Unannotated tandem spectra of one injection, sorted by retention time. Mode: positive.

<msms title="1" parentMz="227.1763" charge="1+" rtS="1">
<mz>227.1747 100.1115 209.1640 199.0755 117.1384 199.1110 199.0377 183.0805 83.0852 181.0852 109.0659 82.8801 202.2458 209.1160 181.0474 155.8481 164.9847</mz>
<y>100 63 38 5 3 3 2 2 2 2 1 1 1 1 1 1 1</y>
</msms>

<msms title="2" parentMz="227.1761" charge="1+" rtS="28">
<mz>227.1748 100.1116 209.1642 199.0758 181.0853 59.0347 171.0798 172.0074 185.8861 111.9886 209.0593 78.1068 199.1095 55.9836 134.9234 191.1082 70.9222 183.0808 51.0712 60.9621</mz>
<y>100 58 41 5 2 2 2 2 2 1 1 1 1 1 1 1 1 1 1 1</y>
</msms>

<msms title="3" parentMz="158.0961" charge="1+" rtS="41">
<mz>158.0960 125.0022 106.9916 97.0072 148.0184 130.0076 102.0910</mz>
<y>100 19 4 3 1 1 1</y>
</msms>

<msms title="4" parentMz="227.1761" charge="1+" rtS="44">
<mz>227.1748 100.1116 209.1642 117.1380 209.1160</mz>
<y>100 66 40 2 1</y>
</msms>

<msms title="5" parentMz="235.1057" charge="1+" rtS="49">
<mz>235.1062 151.0385 111.0531 217.1207 217.0847 217.1587 131.9738 189.0913 175.1118 189.1268 207.1014 113.9633 193.1224 179.1063 175.0752 193.0850 175.1480 177.0903 193.0496 133.1006 211.9316 161.1322</mz>
<y>100 47 17 4 4 4 3 3 3 3 3 3 2 2 2 2 2 2 1 1 1 1</y>
</msms>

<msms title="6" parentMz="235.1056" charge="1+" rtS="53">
<mz>235.1056 151.0383 111.0530 217.1203 207.0516 217.1580 189.0893 189.1256 217.0850 175.1114 175.0753 177.0902 179.1063 175.1474 165.0902 113.9630 207.1009 193.1214 135.0802 131.9738 217.1955 147.0798</mz>
<y>100 47 15 4 4 3 3 3 2 2 2 2 2 2 2 2 2 2 1 1 1 1</y>
</msms>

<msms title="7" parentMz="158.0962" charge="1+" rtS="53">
<mz>158.0957 125.0019 106.9914 97.0070 148.0176 130.0064 140.0694</mz>
<y>100 49 9 8 2 1 1</y>
</msms>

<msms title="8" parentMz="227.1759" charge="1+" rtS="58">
<mz>227.1746 100.1115 209.1642 117.1377 83.0853 199.0741 209.0931 201.0226 171.1167</mz>
<y>100 62 39 2 2 2 1 1 1</y>
</msms>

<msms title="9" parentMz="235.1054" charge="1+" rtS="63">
<mz>235.1064 151.0385 111.0530 217.1575 217.0828 217.1216 175.0756 193.1224 189.1282 207.0543 207.1007 189.1641 161.0963 179.1065 131.9740 175.1488 151.0758 175.1113 147.1167 207.1394 177.0912 171.1162</mz>
<y>100 43 16 4 3 3 2 2 2 2 2 2 2 2 2 2 1 1 1 1 1 1</y>
</msms>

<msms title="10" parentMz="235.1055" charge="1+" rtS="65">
<mz>235.1064 151.0384 111.0531 217.0837 217.1577 189.0906 175.0747 175.1107 217.1215 189.1268 161.0953 207.1009 131.9736 193.0852 177.0904 151.0749 165.0908 133.1007 161.1319 189.1629 199.1477 161.0589</mz>
<y>100 45 15 3 3 2 2 2 2 2 2 2 2 2 2 1 1 1 1 1 1 1</y>
</msms>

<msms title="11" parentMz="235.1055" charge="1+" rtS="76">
<mz>235.1064 151.0384 111.0531 217.1575 217.1225 175.1115 151.0746 175.0745 203.0695 207.1013 193.0861 175.1477 189.1643 189.0907 131.9738 217.0855 153.1018 147.1161 133.1009 109.0646 177.0902 127.1212</mz>
<y>100 43 16 3 2 2 2 2 2 2 2 2 2 1 1 1 1 1 1 1 1 1</y>
</msms>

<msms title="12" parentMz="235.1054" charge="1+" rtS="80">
<mz>235.1066 151.0386 111.0532 217.1581 217.1205 175.0750 189.0900 217.0869 189.1276 175.1118 147.0806 177.0914 203.0706 159.1166 193.1221 133.1009 161.0600 137.0960 179.1072 189.0550 125.0592 165.0907</mz>
<y>100 46 16 3 3 3 3 2 2 2 2 1 1 1 1 1 1 1 1 1 1 1</y>
</msms>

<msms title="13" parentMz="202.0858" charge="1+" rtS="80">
<mz>202.0876 107.0486 96.0438 174.0548 144.0807 157.0652 177.9497 50.9162 143.9068 187.0617 117.9840 122.0040</mz>
<y>100 40 37 7 5 3 2 2 2 2 2 2</y>
</msms>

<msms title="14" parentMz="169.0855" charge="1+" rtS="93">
<mz>169.0846 151.0752 109.0643 123.0800 141.0543 127.0748 141.0905 151.0383 95.0852 109.0277 111.0435 81.0692 123.0428 137.0224 151.0854 105.0688 125.0585 127.0378 99.0435 113.0590 151.1104 113.0224</mz>
<y>100 20 15 14 14 12 8 6 6 5 5 4 4 3 3 3 3 3 2 2 2 2</y>
</msms>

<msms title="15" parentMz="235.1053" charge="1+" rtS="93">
<mz>235.1062 151.0384 111.0531 217.1204 217.1593 217.0861 175.1116 175.0747 203.0697 175.1480 193.0856 189.1631 189.1262 189.0904 207.1012 217.0131 207.0293 193.1217 179.1059 133.1004 177.0902</mz>
<y>100 46 18 4 3 2 2 2 2 2 2 2 2 2 2 1 1 1 1 1 1</y>
</msms>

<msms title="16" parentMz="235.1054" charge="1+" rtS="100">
<mz>235.1064 151.0385 111.0531 217.1579 207.0302 217.0862 189.1272 217.1226 189.0913 175.0744 175.1479 133.1007 147.0800 147.1162 107.0490 193.1218 175.1113 177.1272 179.1064 136.0755 191.0681 207.1008</mz>
<y>100 45 16 3 2 2 2 2 2 2 1 1 1 1 1 1 1 1 1 1 1 1</y>
</msms>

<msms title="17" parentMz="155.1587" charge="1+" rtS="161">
<mz>155.1585 121.0976 92.0600 91.0537 93.0662</mz>
<y>100 78 30 18 2</y>
</msms>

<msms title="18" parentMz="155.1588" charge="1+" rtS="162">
<mz>155.1584 121.0975 92.0599 91.0537</mz>
<y>100 78 29 18</y>
</msms>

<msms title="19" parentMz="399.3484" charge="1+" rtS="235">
<mz>182.1894 354.0544 107.1287 257.7834 305.0085 147.0485 304.3479 102.9924 110.9990 101.9752</mz>
<y>100 3 3 2 2 2 2 2 2 2</y>
</msms>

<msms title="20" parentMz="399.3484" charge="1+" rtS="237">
<mz>182.1893 177.0841 324.0793 103.0629 354.2278</mz>
<y>100 4 4 3 3</y>
</msms>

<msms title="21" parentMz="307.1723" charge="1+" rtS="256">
<mz>185.1357 307.1734</mz>
<y>100 95</y>
</msms>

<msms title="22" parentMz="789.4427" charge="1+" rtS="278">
<mz>789.4419 789.6235</mz>
<y>100 3</y>
</msms>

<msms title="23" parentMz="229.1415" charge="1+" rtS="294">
<mz>229.1403 201.0903 201.0537 211.0750 187.0744 183.0793 155.0697 201.1261 211.1108 173.0952 187.1107</mz>
<y>100 2 1 1 1 1 1 1 1 1 1</y>
</msms>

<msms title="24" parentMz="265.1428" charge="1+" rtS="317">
<mz>265.1409 247.1320 229.1216 219.1373 73.0644 201.1270 205.1214 195.0646 205.0853 247.0950 247.1690 219.1003 233.0797 100.0752 123.0800 205.0490 207.1009 187.1112 183.1164 189.0911 177.1266 191.1065</mz>
<y>100 19 10 10 9 8 7 6 5 4 4 4 4 4 4 4 3 3 3 3 3 3</y>
</msms>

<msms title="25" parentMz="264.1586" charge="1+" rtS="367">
<mz>264.1626 246.1520 247.0826 246.1160 218.0933 190.0984 259.0851 246.0780 222.1482 246.2217 236.0773 135.0365 125.8551 193.9430 96.0801 134.0134 85.0864 88.9577 222.1147 210.0112 83.0107 64.0060</mz>
<y>100 11 10 10 9 9 8 7 7 7 6 5 5 4 4 4 4 3 3 3 3 3</y>
</msms>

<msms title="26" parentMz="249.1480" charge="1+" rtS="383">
<mz>249.1458 231.1370 203.1425 191.1060 189.1266 189.0906 207.1372 231.1022 163.1115 203.1065 161.0950 175.0750 207.1015 213.1266 185.1320 175.1112 221.1522 161.0597 221.0954 147.1161 231.1709 231.0646</mz>
<y>100 14 6 6 5 4 4 3 3 3 3 3 3 3 3 2 2 2 2 2 2 2</y>
</msms>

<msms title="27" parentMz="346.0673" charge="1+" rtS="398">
<mz>346.0671 331.0439 332.0477 303.0491</mz>
<y>100 14 2 2</y>
</msms>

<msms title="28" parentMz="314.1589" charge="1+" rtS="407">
<mz>296.1317 282.0808 296.0969 272.1538 286.0410 296.2043 285.0366 165.0890 185.0940 167.1168 297.3087 98.0593 82.9830</mz>
<y>100 74 68 50 46 41 41 29 28 28 27 25 24</y>
</msms>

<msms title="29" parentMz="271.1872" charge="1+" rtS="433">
<mz>271.1876 109.1008 243.1370 253.1219 243.1011 211.0732 173.1171 253.0853 225.1629 229.1215 225.1265 243.0637 239.0700 229.0853 215.1431 253.1580 211.1115 105.0694 225.0916 211.1450</mz>
<y>100 2 1 1 1 1 1 1 1 1 1 1 1 1 1 1 1 1 1 1</y>
</msms>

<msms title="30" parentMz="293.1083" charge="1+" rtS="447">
<mz>293.1085 275.2003 91.0538 275.1637 265.0853 275.1055 265.1244 137.0958 233.1160 233.1525 233.0771 247.1690 123.0796 251.1042</mz>
<y>100 2 1 1 1 1 1 1 1 1 1 1 1 1</y>
</msms>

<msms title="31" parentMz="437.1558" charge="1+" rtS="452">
<mz>437.1535 348.2516 377.1945 193.0828 251.1262 209.0773 237.1085 265.1386 277.1384 279.1180 207.0984 123.0411 265.1033 235.1282 279.1561 181.0840 349.1956 377.1504 333.2028 405.2268 263.1242 379.2078</mz>
<y>100 2 2 2 2 2 2 1 1 1 1 1 1 1 1 1 1 1 1 1 1 1</y>
</msms>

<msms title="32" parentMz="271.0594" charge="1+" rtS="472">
<mz>271.0595 104.0703</mz>
<y>100 1</y>
</msms>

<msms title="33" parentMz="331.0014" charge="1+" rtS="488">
<mz>98.9837 176.9886 174.9917 116.9943 181.0855 151.0387 100.9879 316.0561</mz>
<y>100 17 9 9 7 4 3 2</y>
</msms>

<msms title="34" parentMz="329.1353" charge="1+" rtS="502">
<mz>329.1369 268.2628 125.0957 113.0940 97.0992 85.0995 98.9822 311.1996 107.0834 83.0838 283.1675 311.1599 269.0800 269.1169 269.1528 297.1133 109.0991</mz>
<y>100 54 5 5 4 3 3 2 2 2 2 2 2 2 2 1 1</y>
</msms>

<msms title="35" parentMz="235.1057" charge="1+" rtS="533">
<mz>235.1057 151.0388 111.0533 152.0421</mz>
<y>100 49 19 2</y>
</msms>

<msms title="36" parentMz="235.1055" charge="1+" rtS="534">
<mz>235.1059 151.0389 111.0534 152.0421</mz>
<y>100 47 17 2</y>
</msms>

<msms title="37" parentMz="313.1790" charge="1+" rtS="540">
<mz>185.0956 267.1736 197.0955 211.1112 295.1648 109.1022 249.1634 95.0866 253.1205 171.1160 285.1473 145.0642 295.1286 253.1564 285.1806 277.2126</mz>
<y>100 30 8 7 5 4 3 3 3 3 3 3 3 2 2 2</y>
</msms>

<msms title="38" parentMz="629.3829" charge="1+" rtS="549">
<mz>315.1949 187.1118 257.1353 229.1404 135.1156 88.8980 123.1167 263.1250 230.2424 366.1438 277.1388</mz>
<y>100 16 13 7 5 4 4 4 4 4 3</y>
</msms>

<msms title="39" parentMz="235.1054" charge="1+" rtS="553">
<mz>235.1062 151.0387 111.0533 217.1585 179.0852 207.0803 191.0852 175.1479 189.1634 217.1944 199.1481 159.1162 177.1274 133.1010 147.1168 121.1006 175.1111 161.1326 95.0850 119.0854 135.1165 207.1008</mz>
<y>100 44 16 6 5 3 3 3 3 2 2 2 2 2 2 1 1 1 1 1 1 1</y>
</msms>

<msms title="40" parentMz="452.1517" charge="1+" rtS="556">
<mz>277.1418 316.2625 191.1052 389.2278 363.2131 212.1172 179.0310 277.0176 197.0304 228.9038 307.2633 68.9770 161.0357 133.1012 91.9979 200.0117 299.0953 251.1237 77.0621 106.9217 67.8913 135.0417</mz>
<y>100 84 73 65 63 62 44 44 41 41 40 39 38 38 38 36 36 36 35 35 35 35</y>
</msms>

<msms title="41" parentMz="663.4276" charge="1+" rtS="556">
<mz>663.4343 343.1305 257.1350 229.1394 122.1419 435.6581 144.8684 94.8671 594.5163 131.8894 193.0839 370.8874 199.2433 297.9570 329.8999 289.8235 607.7957 61.9434 235.1287 167.0694 488.5714 480.4431</mz>
<y>100 81 12 8 5 5 5 5 5 5 5 5 5 4 4 4 4 4 4 4 4 4</y>
</msms>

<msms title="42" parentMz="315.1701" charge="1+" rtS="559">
<mz>315.1703 170.0853 154.1082 186.1645 153.1020 114.9610 181.0864</mz>
<y>100 64 33 3 3 3 2</y>
</msms>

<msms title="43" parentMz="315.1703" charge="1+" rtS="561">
<mz>315.1693 170.0852 154.1081 297.3337 269.1892 187.1113 186.1644 300.0621 153.1018 114.9610 147.0802 282.0512 181.0862 283.1140 297.1838</mz>
<y>100 68 36 6 6 6 4 4 3 2 2 2 2 2 1</y>
</msms>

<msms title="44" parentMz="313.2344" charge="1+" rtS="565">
<mz>313.2341 312.3619 313.3643</mz>
<y>100 18 6</y>
</msms>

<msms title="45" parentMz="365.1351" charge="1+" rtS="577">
<mz>365.1390 121.1009 95.0854 347.2555 109.1010 107.0852 123.1167 347.2954 81.0699 125.0958 263.1983 147.0799 329.2473 149.1323 161.1319 133.1012 185.1321 137.1322 145.1014 135.1168 176.9431 83.0856</mz>
<y>100 19 16 15 15 13 13 12 12 11 11 9 9 9 9 9 9 8 8 8 8 8</y>
</msms>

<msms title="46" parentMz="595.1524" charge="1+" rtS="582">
<mz>595.1528 408.1283 423.2336 184.0724 229.1407 291.1549 153.0899 109.1000 191.1051 336.1745 213.8188 199.9365 309.2382 432.9005 138.8995 330.0178 123.0415 165.0887 535.3279 451.2678 119.0183 107.9632</mz>
<y>100 10 8 8 8 6 6 5 4 4 4 4 4 4 4 4 4 4 4 4 4 4</y>
</msms>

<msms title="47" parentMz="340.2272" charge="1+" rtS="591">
<mz>228.1023 340.2270 152.0677 150.0885 169.0705 127.0236 178.1197 194.1147 95.0338 108.0415 246.1128 211.1170 184.0886 136.0730</mz>
<y>100 18 15 13 11 10 6 6 5 4 4 4 3 3</y>
</msms>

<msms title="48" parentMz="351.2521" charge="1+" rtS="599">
<mz>351.2489 333.2421 283.2048 301.2154 315.2311 319.2257 123.1166 273.2201 201.1629 241.1944 109.1009 261.1838 195.1736 167.1429 121.1013 213.1260 333.2760 107.0850 255.2090 95.0850 181.1222 185.1162</mz>
<y>100 90 69 55 28 24 24 23 23 18 16 16 15 13 12 10 10 10 10 10 10 10</y>
</msms>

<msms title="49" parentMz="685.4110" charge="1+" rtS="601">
<mz>621.3585 435.2338 653.3831 685.4067 497.3060 467.2613 257.1346 465.2813 433.2550 211.0934 241.1398 209.1136 411.2703 227.1263 196.1325 229.1407 413.2489 258.9928 137.0433 540.6904 255.1204 143.0530</mz>
<y>100 54 44 33 27 25 24 21 16 14 13 11 11 11 10 9 8 6 5 5 5 5</y>
</msms>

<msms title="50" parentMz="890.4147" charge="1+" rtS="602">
<mz>323.1270 355.1538 341.1370 369.1320 351.1216 401.1578 295.1319 383.1488 471.2029 337.1428 529.2600 305.1165 121.0648 499.1974 365.1365 281.1163 277.1217 313.1419 149.0586 439.1725 263.1059 373.1633</mz>
<y>100 92 51 47 38 35 35 32 31 26 23 21 20 19 19 18 17 17 15 14 13 13</y>
</msms>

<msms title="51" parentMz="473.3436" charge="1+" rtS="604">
<mz>473.3431 473.2858</mz>
<y>100 16</y>
</msms>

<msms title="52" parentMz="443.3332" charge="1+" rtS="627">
<mz>443.3336 443.2083 442.3228</mz>
<y>100 12 1</y>
</msms>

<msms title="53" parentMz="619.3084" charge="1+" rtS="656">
<mz>619.3074 499.3549 311.1620 111.1155 127.0745 135.1168 123.1158 388.7249 306.8705 65.0943 490.9996 239.9812 494.6715 413.1626 253.2976 66.9798 92.1248 197.0735 181.9325 183.9291 355.6683 260.8055</mz>
<y>100 4 2 1 1 1 1 1 1 1 1 1 1 1 1 1 1 1 1 1 1 1</y>
</msms>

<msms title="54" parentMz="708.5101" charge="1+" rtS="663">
<mz>587.4075 162.1531 169.1531 337.2350 201.8489 297.7010 695.0817 686.1346 205.0798 524.2278 99.0819 75.9156 74.9602</mz>
<y>100 91 88 87 76 66 65 64 62 62 61 57 56</y>
</msms>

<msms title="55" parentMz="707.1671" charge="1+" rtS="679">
<mz>707.1652 533.3796 519.3629 583.7662 423.1985 469.6924 503.4061 436.4754 158.1686 283.9761 520.5454 81.0343 163.1883 277.0551 306.0457 74.9757</mz>
<y>100 8 8 7 7 7 6 6 5 5 5 5 5 4 4 4</y>
</msms>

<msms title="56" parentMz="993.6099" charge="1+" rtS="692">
<mz>993.6024 535.3206 481.2741 681.3732 313.2391 315.6709 554.4640 513.3613 660.6944 884.9483 137.1347 607.4083 688.1435 58.9592 885.3790 624.4438 257.8888 222.8412 279.0927 177.0059 190.8871 265.8802</mz>
<y>100 14 11 11 10 8 6 6 6 6 6 6 6 6 6 5 5 5 5 5 5 5</y>
</msms>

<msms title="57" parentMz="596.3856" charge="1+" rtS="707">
<mz>439.2014 495.2643 383.1382 596.3813 385.1760 182.8372 518.8158 567.1911 241.9905 172.1148 248.1712 191.1810</mz>
<y>100 45 15 7 6 6 5 4 4 4 4 3</y>
</msms>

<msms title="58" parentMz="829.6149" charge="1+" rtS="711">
<mz>531.3637 829.6112 321.2394 657.5010 337.2733 229.1421 195.0989 576.9653 366.4544 79.9409 142.9664 685.2438 73.9062 483.0133 584.5772 571.9499 189.2085 132.9227 50.9801 127.9253 337.9193 54.9032</mz>
<y>100 44 20 19 8 8 7 5 5 5 5 5 5 5 4 4 4 4 4 4 4 4</y>
</msms>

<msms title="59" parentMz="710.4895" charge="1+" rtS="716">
<mz>276.2679 591.3578 647.4205 535.2954 497.2432 553.3053 479.2343 272.2582 259.2415 294.2759 609.3608 495.2608 248.2357 368.3130 199.1676 551.3225 338.3025 532.5018 350.3009 133.0997 135.1158 96.0803</mz>
<y>100 78 71 62 31 31 18 12 12 8 8 6 6 5 5 4 4 3 3 3 3 2</y>
</msms>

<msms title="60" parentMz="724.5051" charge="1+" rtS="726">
<mz>605.3731 549.3110 661.4318 493.2482 495.2613 551.3283 607.3829 238.7503 240.0391 396.2406 153.9784 653.5146 202.1089 78.0443 130.0862 436.5051 216.0989 129.8335 69.0704 269.3210 219.2009</mz>
<y>100 82 41 20 12 9 6 5 4 4 4 4 4 4 4 4 4 4 4 4 3</y>
</msms>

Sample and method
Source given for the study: environmental samples
Acquired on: LTQ Orbitrap Elite
Material: sea spray aerosol on filter
Title: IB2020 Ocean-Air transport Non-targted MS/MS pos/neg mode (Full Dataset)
